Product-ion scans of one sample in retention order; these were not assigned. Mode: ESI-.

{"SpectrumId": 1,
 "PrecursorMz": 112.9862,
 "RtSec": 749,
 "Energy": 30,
 "mz": [68.7022, 97.4397],
 "abundance": [100, 51]}

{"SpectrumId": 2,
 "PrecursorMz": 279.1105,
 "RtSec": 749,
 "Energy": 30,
 "mz": [96.9603, 122.3384, 233.1053],
 "abundance": [100, 17, 60]}

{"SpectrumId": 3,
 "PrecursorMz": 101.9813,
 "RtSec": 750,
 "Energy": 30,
 "mz": [56.9929, 58.6076],
 "abundance": [89, 100]}

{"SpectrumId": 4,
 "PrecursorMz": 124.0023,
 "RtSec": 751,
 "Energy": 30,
 "mz": [58.7495, 68.5741, 68.5771],
 "abundance": [58, 100, 91]}

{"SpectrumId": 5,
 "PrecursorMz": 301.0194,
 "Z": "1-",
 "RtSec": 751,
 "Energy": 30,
 "mz": [65.0148, 79.9575, 96.9601, 126.0575, 131.1448, 164.0121, 211.0399, 239.0361, 241.0496, 267.0303, 268.0390, 269.0453, 301.0190],
 "abundance": [1, 1, 2, 1, 1, 1, 3, 2, 1, 2, 3, 1, 100]}

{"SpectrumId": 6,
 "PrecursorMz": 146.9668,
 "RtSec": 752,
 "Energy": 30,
 "mz": [56.9960, 58.9592, 61.9886, 87.9257, 90.9338, 102.9492, 105.9366, 123.9469],
 "abundance": [2, 7, 100, 14, 4, 40, 2, 9]}

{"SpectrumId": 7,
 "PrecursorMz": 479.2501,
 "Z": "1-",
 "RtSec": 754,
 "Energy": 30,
 "mz": [61.9886, 67.0461, 67.9430, 67.9470, 95.9528, 96.9604, 152.8897, 218.9205, 284.2383, 319.0471, 479.2506],
 "abundance": [2, 1, 2, 5, 3, 21, 1, 1, 1, 1, 100]}

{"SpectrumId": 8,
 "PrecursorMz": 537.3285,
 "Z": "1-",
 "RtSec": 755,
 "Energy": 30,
 "mz": [96.9605, 537.3285],
 "abundance": [5, 100]}

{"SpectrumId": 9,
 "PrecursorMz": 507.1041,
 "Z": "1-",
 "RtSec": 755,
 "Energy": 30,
 "mz": [61.9886, 68.0733, 163.0772, 223.0382, 239.0335, 243.0445, 259.0383, 263.0502, 267.0277, 283.0562, 287.0340, 307.0402, 327.0468, 347.0531, 367.0591, 387.0658, 407.0723, 427.0779, 447.0854, 467.0919, 487.0977, 507.1036],
 "abundance": [17, 18, 7, 13, 16, 33, 14, 22, 39, 7, 97, 73, 62, 46, 64, 63, 32, 28, 20, 8, 13, 100]}

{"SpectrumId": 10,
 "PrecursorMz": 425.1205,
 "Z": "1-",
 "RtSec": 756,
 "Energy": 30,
 "mz": [132.9218, 132.9329, 146.9725, 150.9701, 211.1135, 274.9670, 381.3045, 407.2833, 425.1208],
 "abundance": [37, 35, 36, 41, 36, 36, 41, 47, 100]}

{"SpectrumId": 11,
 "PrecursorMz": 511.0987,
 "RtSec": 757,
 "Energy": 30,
 "mz": [67.9173, 67.9214, 92.0324, 96.9604, 169.0289, 273.1747, 283.2666, 283.2966, 493.3230, 511.0990],
 "abundance": [35, 33, 8, 100, 9, 10, 56, 8, 20, 18]}

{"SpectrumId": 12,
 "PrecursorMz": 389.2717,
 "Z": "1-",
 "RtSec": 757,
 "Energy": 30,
 "mz": [389.1667, 389.1892, 389.2714, 389.3755],
 "abundance": [1, 1, 100, 1]}

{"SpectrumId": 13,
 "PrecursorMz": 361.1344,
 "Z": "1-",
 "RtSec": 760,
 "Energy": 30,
 "mz": [68.0040, 277.0399, 343.1240, 345.1034, 359.1206, 361.1343],
 "abundance": [2, 3, 1, 3, 1, 100]}

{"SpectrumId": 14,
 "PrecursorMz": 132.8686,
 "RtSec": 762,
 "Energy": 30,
 "mz": [50.7535, 55.4337, 67.8364, 67.8405, 82.4525, 97.4404],
 "abundance": [17, 21, 100, 90, 21, 89]}

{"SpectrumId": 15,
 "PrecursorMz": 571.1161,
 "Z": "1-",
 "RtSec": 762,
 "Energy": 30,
 "mz": [121.0300, 152.9969, 263.0318, 267.0439, 283.0406, 287.0498, 291.0281, 303.0461, 307.0572, 311.0341, 331.0399, 351.0460, 371.0526, 391.0591, 411.0648, 431.0713, 451.0782, 471.0797, 491.0882, 511.0985, 551.1083, 571.1154],
 "abundance": [6, 5, 9, 22, 13, 35, 17, 5, 14, 65, 61, 42, 51, 38, 53, 41, 43, 18, 19, 16, 9, 100]}

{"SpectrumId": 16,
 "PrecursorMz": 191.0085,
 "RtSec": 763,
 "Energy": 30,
 "mz": [56.9960, 58.9591, 87.9256, 102.9491, 103.9208, 123.9469, 146.9391],
 "abundance": [5, 3, 6, 100, 3, 2, 32]}

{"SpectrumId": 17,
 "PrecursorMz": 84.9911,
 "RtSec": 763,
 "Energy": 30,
 "mz": [69.9026],
 "abundance": [100]}

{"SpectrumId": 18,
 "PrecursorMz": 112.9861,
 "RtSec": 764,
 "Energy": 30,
 "mz": [63.6663, 68.0429, 68.0469, 77.1171, 97.4402],
 "abundance": [19, 100, 30, 16, 68]}

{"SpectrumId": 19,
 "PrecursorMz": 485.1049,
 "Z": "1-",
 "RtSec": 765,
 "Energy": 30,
 "mz": [67.1157, 70.2246, 145.5215, 183.9538, 387.1413, 450.6327, 456.7873],
 "abundance": [71, 78, 80, 77, 88, 100, 82]}

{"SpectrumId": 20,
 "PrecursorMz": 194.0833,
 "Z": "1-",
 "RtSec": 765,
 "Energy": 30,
 "mz": [179.0595, 194.0829],
 "abundance": [1, 100]}

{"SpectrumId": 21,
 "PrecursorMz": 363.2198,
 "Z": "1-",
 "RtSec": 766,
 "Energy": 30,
 "mz": [64.9953, 99.9263, 115.9210, 150.0699, 162.0693, 177.0927, 185.1182, 217.0735, 317.1656, 344.8665, 345.2092, 363.2188],
 "abundance": [10, 18, 11, 19, 75, 100, 52, 19, 15, 15, 28, 55]}

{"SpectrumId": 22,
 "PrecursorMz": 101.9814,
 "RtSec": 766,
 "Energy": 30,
 "mz": [51.5140, 67.9616, 78.1716, 97.4408],
 "abundance": [16, 100, 14, 58]}

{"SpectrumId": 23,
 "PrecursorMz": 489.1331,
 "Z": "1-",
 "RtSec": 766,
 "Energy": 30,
 "mz": [61.9884, 120.9626, 200.8958, 249.0179, 343.0964, 489.1333],
 "abundance": [10, 11, 9, 10, 17, 100]}

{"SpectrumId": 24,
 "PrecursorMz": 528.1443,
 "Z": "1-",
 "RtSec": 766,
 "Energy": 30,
 "mz": [57.9767, 61.9886, 84.0093, 96.9605, 124.9850, 167.9998, 200.2159, 402.3280],
 "abundance": [9, 96, 100, 18, 8, 8, 9, 9]}

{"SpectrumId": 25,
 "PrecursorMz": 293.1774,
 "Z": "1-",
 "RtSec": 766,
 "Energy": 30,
 "mz": [96.9605, 136.0899, 136.9813, 138.8862, 180.9481, 180.9718, 191.8936, 192.1164, 193.1601, 220.1486, 221.1559, 224.9393, 236.1071, 243.0235, 244.8344, 249.1869, 250.0193, 293.1786],
 "abundance": [25, 10, 12, 5, 6, 7, 4, 13, 55, 13, 28, 5, 26, 5, 6, 25, 7, 100]}

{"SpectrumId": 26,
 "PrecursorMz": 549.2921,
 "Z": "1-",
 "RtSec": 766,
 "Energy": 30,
 "mz": [61.0352, 71.0468, 84.0093, 93.0699, 96.9603, 205.0921, 337.0919, 360.2914, 549.2926],
 "abundance": [5, 1, 4, 1, 3, 1, 1, 2, 100]}

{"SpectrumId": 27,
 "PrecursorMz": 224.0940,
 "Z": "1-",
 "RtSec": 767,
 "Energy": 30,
 "mz": [99.9263, 104.9281, 116.9289, 136.9807, 156.9214, 179.2131, 180.9483, 193.0469, 194.0828, 222.0780, 224.0937],
 "abundance": [5, 3, 3, 6, 3, 2, 4, 2, 4, 11, 100]}

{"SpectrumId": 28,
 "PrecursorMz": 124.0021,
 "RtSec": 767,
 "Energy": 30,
 "mz": [53.9129, 67.8481, 70.4272, 92.2532, 92.4815, 95.3727, 97.4417, 116.3326],
 "abundance": [55, 61, 100, 54, 57, 57, 85, 68]}

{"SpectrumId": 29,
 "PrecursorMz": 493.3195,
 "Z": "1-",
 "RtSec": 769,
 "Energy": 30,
 "mz": [65.8861, 78.9592, 96.9604, 152.9967, 163.0779, 177.0924, 178.1851, 447.3130, 493.3221],
 "abundance": [10, 21, 30, 21, 10, 28, 12, 95, 100]}

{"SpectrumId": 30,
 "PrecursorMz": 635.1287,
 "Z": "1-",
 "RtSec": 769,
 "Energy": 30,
 "mz": [61.9888, 190.9045, 193.0489, 311.0514, 325.3489, 331.0556, 335.0348, 341.1809, 355.0408, 375.0475, 395.0530, 435.0665, 455.0745, 475.0828, 635.1291],
 "abundance": [29, 16, 22, 31, 17, 19, 21, 18, 37, 37, 24, 30, 34, 20, 100]}

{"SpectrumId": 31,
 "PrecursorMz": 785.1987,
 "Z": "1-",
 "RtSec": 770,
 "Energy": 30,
 "mz": [121.0299, 122.0331, 165.0198, 209.0463, 210.0495, 225.0565, 313.0732, 357.0629, 401.0890, 785.1978],
 "abundance": [100, 4, 3, 75, 4, 3, 10, 2, 8, 17]}

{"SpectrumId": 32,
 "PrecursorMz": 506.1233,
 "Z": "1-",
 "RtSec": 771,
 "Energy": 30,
 "mz": [61.9886],
 "abundance": [100]}

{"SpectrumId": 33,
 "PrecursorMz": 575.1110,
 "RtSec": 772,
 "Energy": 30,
 "mz": [125.9061, 172.8293, 329.0428, 349.0493, 389.0638, 409.0695, 429.0754, 449.0795, 498.4016, 575.1125],
 "abundance": [29, 36, 44, 57, 57, 51, 89, 50, 41, 100]}

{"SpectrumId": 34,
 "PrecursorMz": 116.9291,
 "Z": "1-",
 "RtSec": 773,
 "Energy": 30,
 "mz": [51.8431, 65.3158, 67.4681],
 "abundance": [91, 96, 100]}

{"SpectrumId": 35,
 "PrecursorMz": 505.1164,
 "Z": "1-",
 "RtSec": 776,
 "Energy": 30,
 "mz": [61.9885, 67.9290, 121.0299, 122.0333, 181.0672, 197.0626, 207.0467, 225.0566, 313.0734, 417.0992, 505.1162],
 "abundance": [5, 10, 100, 2, 3, 3, 3, 4, 5, 7, 31]}

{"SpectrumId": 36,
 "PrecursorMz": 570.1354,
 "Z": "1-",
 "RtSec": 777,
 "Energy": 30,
 "mz": [61.9886],
 "abundance": [100]}

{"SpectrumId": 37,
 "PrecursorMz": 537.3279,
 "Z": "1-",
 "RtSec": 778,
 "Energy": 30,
 "mz": [59.7024, 59.7058, 537.3279],
 "abundance": [1, 5, 100]}

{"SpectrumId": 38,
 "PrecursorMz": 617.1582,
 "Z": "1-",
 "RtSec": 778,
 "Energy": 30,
 "mz": [68.0751, 273.0344, 280.0630, 293.0421, 313.0474, 348.3876, 373.0680, 391.0918, 431.1083, 451.1158, 518.2597, 617.1575],
 "abundance": [56, 13, 8, 12, 13, 7, 19, 9, 51, 29, 10, 100]}

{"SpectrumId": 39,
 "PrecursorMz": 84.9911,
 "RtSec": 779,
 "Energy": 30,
 "mz": [50.1159, 58.0078, 58.4615, 65.4795, 68.7611, 73.0005],
 "abundance": [26, 27, 25, 27, 100, 25]}

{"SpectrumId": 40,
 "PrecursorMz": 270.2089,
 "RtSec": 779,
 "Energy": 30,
 "mz": [88.0407, 99.9262, 180.9488, 198.1868, 270.2086],
 "abundance": [80, 26, 30, 59, 100]}

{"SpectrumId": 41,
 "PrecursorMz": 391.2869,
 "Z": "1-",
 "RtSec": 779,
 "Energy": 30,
 "mz": [373.2767, 391.2869],
 "abundance": [1, 100]}

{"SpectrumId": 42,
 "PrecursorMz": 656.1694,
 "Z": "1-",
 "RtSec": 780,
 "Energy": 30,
 "mz": [61.9887, 84.0094, 157.0400, 220.0493, 234.7595, 259.8238, 451.1203, 467.0538, 628.4213],
 "abundance": [36, 100, 7, 8, 7, 8, 11, 9, 8]}

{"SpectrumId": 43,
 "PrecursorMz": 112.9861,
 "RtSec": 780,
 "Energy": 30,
 "mz": [82.1217, 97.4411],
 "abundance": [16, 100]}

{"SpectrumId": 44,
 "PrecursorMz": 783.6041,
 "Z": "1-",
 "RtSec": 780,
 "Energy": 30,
 "mz": [391.2869, 392.2903, 409.2974, 783.6038],
 "abundance": [100, 14, 8, 9]}

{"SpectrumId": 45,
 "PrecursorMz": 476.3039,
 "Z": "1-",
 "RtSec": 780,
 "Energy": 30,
 "mz": [61.9886, 78.9593, 84.0093, 106.9642, 152.9963, 279.2347, 331.9965, 391.2877],
 "abundance": [68, 8, 100, 3, 5, 4, 3, 3]}

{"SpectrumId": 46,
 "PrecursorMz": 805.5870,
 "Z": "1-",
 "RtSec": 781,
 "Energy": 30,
 "mz": [266.8883, 349.7614, 359.2256, 391.2872, 392.2911, 409.2993, 413.2690, 746.8465, 772.6665, 805.5849],
 "abundance": [3, 3, 3, 57, 8, 5, 5, 3, 4, 100]}

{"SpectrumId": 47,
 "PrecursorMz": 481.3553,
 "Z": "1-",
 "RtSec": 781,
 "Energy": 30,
 "mz": [89.0246, 96.9604, 128.1590, 152.9961, 179.9732, 232.0889, 273.8177, 413.2705, 481.3566],
 "abundance": [3, 4, 2, 5, 2, 2, 2, 5, 100]}

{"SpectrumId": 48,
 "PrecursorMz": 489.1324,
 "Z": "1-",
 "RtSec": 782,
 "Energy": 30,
 "mz": [67.8951, 67.8990, 183.0786, 336.9592, 357.4218, 489.1336],
 "abundance": [41, 100, 24, 18, 20, 23]}

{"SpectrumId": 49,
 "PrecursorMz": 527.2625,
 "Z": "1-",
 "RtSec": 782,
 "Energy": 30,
 "mz": [52.0375, 67.9066, 67.9106, 96.9600, 112.9861, 197.8950, 391.2875, 459.2749, 460.2778, 481.1835, 502.9439, 527.2629],
 "abundance": [7, 39, 22, 8, 28, 8, 44, 100, 15, 10, 9, 18]}

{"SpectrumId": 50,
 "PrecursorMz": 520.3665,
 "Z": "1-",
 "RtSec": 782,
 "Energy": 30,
 "mz": [57.1648, 68.1161, 68.1650, 73.5106, 80.2798, 84.0093, 97.4406, 140.0122, 168.1422],
 "abundance": [4, 4, 28, 5, 4, 100, 12, 4, 5]}

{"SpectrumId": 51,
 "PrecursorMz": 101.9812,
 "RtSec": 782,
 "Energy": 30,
 "mz": [56.9121, 63.0173, 67.0567, 76.9234, 97.1123],
 "abundance": [85, 97, 100, 94, 87]}

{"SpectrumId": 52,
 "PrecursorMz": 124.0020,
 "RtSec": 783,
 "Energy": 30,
 "mz": [51.3543, 64.6594, 65.9387, 69.8739, 70.5061, 70.5100, 82.7071, 82.9355, 83.1520, 85.2741, 88.6063, 88.6231, 92.7587, 96.1115],
 "abundance": [80, 77, 78, 82, 78, 100, 79, 81, 80, 80, 84, 82, 80, 84]}

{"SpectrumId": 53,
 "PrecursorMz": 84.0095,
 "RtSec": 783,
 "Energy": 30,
 "mz": [62.1419, 63.8802, 68.0008, 69.8335, 70.2622, 73.5546],
 "abundance": [12, 13, 100, 13, 13, 12]}

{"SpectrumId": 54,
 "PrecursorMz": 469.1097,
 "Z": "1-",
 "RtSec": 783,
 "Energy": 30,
 "mz": [127.9621, 241.2199, 466.2581],
 "abundance": [75, 100, 86]}

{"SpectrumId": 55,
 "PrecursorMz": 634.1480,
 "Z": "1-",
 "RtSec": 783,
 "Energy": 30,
 "mz": [61.9885],
 "abundance": [100]}

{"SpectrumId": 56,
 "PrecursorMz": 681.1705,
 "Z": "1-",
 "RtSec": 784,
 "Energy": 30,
 "mz": [110.8868, 185.9217, 337.2036, 475.1150, 495.1217, 507.0382, 515.1292, 544.3201, 628.3912, 681.1697],
 "abundance": [11, 13, 12, 38, 42, 14, 23, 16, 13, 100]}

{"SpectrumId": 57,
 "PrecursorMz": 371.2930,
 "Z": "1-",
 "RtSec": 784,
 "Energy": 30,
 "mz": [99.0568, 178.9780, 338.9727],
 "abundance": [100, 72, 67]}

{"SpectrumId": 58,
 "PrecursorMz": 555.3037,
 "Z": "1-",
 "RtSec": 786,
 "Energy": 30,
 "mz": [79.9577, 96.9606, 163.0767, 243.0342, 244.0908, 366.9919, 475.3448, 476.3524, 555.3016],
 "abundance": [32, 4, 13, 3, 3, 3, 35, 4, 100]}

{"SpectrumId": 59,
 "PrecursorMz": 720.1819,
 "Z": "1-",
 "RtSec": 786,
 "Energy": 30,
 "mz": [61.9886, 68.0766, 68.0808, 73.0728, 84.0094, 108.0526, 131.8236, 255.2350, 335.0719, 355.0769, 375.0840, 395.0900, 415.0976, 475.1149, 495.1212, 515.1289],
 "abundance": [2, 7, 6, 2, 100, 2, 2, 3, 3, 3, 3, 5, 3, 5, 16, 14]}

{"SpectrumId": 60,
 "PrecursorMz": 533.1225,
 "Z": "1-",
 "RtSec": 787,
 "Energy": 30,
 "mz": [68.0549, 68.0589, 96.9604, 98.8823, 103.0406, 179.8610, 181.7873, 205.1561, 241.0285, 257.0697, 307.0608, 407.0915, 465.3033, 533.1246],
 "abundance": [84, 100, 64, 27, 48, 32, 28, 28, 49, 32, 40, 87, 79, 69]}

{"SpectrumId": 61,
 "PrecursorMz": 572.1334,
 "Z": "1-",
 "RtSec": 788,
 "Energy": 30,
 "mz": [64.0294, 67.9871, 84.0093, 170.8023, 228.0513, 301.0247, 324.9259],
 "abundance": [3, 24, 100, 3, 3, 26, 3]}

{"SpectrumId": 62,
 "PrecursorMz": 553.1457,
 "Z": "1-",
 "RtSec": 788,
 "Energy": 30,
 "mz": [115.1385, 116.0782, 130.9839, 156.9599, 206.8139, 255.9059, 347.8202, 445.5022, 553.1472],
 "abundance": [15, 15, 19, 16, 16, 18, 18, 17, 100]}

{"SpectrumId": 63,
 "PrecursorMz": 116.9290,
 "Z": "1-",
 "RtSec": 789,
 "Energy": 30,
 "mz": [52.1631, 54.2040, 61.8104],
 "abundance": [100, 92, 92]}

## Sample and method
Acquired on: Thermo Scientific Q Exactive Plus
